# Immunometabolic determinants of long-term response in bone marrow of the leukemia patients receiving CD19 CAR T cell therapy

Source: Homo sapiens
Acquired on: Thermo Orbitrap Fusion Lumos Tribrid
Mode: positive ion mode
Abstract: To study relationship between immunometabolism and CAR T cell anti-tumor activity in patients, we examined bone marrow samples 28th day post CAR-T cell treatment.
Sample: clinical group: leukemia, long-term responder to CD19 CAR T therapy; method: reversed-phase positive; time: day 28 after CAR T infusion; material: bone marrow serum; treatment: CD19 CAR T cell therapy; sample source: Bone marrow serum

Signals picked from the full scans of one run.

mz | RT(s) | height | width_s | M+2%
919.637 | 452 | 1.7e6 | 3 | -
834.950 | 452 | 1.0e6 | 3 | -
664.460 | 452 | 9.6e5 | 4 | -
603.600 | 452 | 9.5e5 | 5 | -
603.508 | 452 | 8.2e5 | 3 | -
834.699 | 452 | 6.5e5 | 5 | -
715.385 | 452 | 6.2e5 | 3 | -
953.940 | 452 | 5.3e5 | 5 | -
1347.071 | 453 | 3.8e6 | 2 | -
178.287 | 453 | 2.6e6 | 5 | -
1047.391 | 453 | 2.4e6 | 2 | -
1178.062 | 453 | 1.8e6 | 2 | -
943.153 | 453 | 1.4e6 | 2 | -
943.054 | 453 | 1.3e6 | 2 | -
331.206 | 453 | 1.3e6 | 3 | -
715.609 | 453 | 1.1e6 | 3 | -
835.075 | 453 | 1.0e6 | 4 | -
954.083 | 453 | 8.2e5 | 5 | -
742.178 | 453 | 5.2e5 | 3 | -
1346.498 | 453 | 3.1e6 | 3 | -
178.290 | 453 | 2.8e6 | 4 | -
1347.214 | 453 | 2.5e6 | 3 | -
1048.282 | 453 | 1.8e6 | 5 | -
1346.357 | 453 | 1.5e6 | 3 | -
1096.660 | 453 | 9.4e5 | 2 | -
943.253 | 453 | 7.7e5 | 3 | -
1183.565 | 453 | 5.8e5 | 4 | -
1388.658 | 454 | 3.7e6 | 3 | -
1388.801 | 454 | 3.4e6 | 3 | -
1214.448 | 454 | 2.3e6 | 3 | -
972.263 | 454 | 2.2e6 | 2 | -
1079.735 | 454 | 2.2e6 | 2 | -
1387.941 | 454 | 2.0e6 | 3 | -
1080.625 | 454 | 1.9e6 | 2 | -
972.464 | 454 | 1.8e6 | 3 | -
1079.624 | 454 | 1.3e6 | 2 | -
1220.325 | 454 | 1.3e6 | 3 | -
972.062 | 454 | 1.0e6 | 3 | -
1219.951 | 454 | 1.0e6 | 2 | -
1183.819 | 454 | 5.9e5 | 5 | -
